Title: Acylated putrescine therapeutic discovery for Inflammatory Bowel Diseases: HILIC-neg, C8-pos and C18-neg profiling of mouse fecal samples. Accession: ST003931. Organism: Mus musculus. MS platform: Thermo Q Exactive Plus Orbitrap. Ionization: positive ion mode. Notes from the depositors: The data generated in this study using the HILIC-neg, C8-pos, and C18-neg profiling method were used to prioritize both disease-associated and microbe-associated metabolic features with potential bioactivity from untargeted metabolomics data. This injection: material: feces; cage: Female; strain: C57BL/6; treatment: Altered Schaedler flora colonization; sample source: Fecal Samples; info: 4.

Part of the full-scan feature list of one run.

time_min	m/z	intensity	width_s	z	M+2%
3.36	728.371	3.3e5	3	1	-
3.37	567.318	1.3e6	4	1	-
3.37	472.312	1.2e6	4	1	-
3.37	561.291	6.6e5	3	1	-
3.37	704.351	5.3e5	3	1	-
3.38	686.341	5.4e5	4	1	-
3.38	772.397	3.9e5	3	1	-
3.39	412.254	3.3e5	7	-	-
3.39	635.200	3.1e5	3	1	-
3.40	612.372	5.2e5	3	2	-
3.41	529.295	1.1e6	3	1	-
3.41	512.268	5.8e5	3	-	-
3.41	547.313	5.2e5	4	1	-
3.41	516.338	8.7e5	4	-	-
3.42	595.274	6.2e5	3	1	-
3.42	573.292	1.5e6	3	1	-
3.42	563.248	1.5e6	3	1	-
3.43	585.397	1.0e6	3	1	-
3.43	604.334	4.9e5	3	1	-
3.43	528.232	3.6e5	4	1	-
3.43	584.309	3.1e5	6	-	-
3.43	603.303	1.6e6	3	1	-
3.43	625.284	9.4e5	2	1	-
3.43	506.250	7.5e5	6	1	-
3.43	407.203	5.9e5	3	1	-
3.43	561.327	5.3e5	3	1	-
3.43	560.364	5.3e5	3	-	-
3.43	414.194	5.0e5	3	-	-
3.44	618.238	1.2e6	3	1	10
3.44	651.229	3.7e5	3	1	-
3.44	610.372	3.7e5	3	1	-
3.44	542.252	3.2e5	3	1	-
3.44	656.185	3.1e5	3	-	-
3.45	438.285	1.3e6	3	-	-
3.45	557.297	9.6e5	5	1	-
3.45	456.281	7.4e5	4	1	-
3.45	579.279	3.8e5	4	1	-
3.45	670.365	3.3e5	3	1	-
3.45	599.344	3.1e5	4	-	-
3.46	403.230	1.1e6	4	1	-
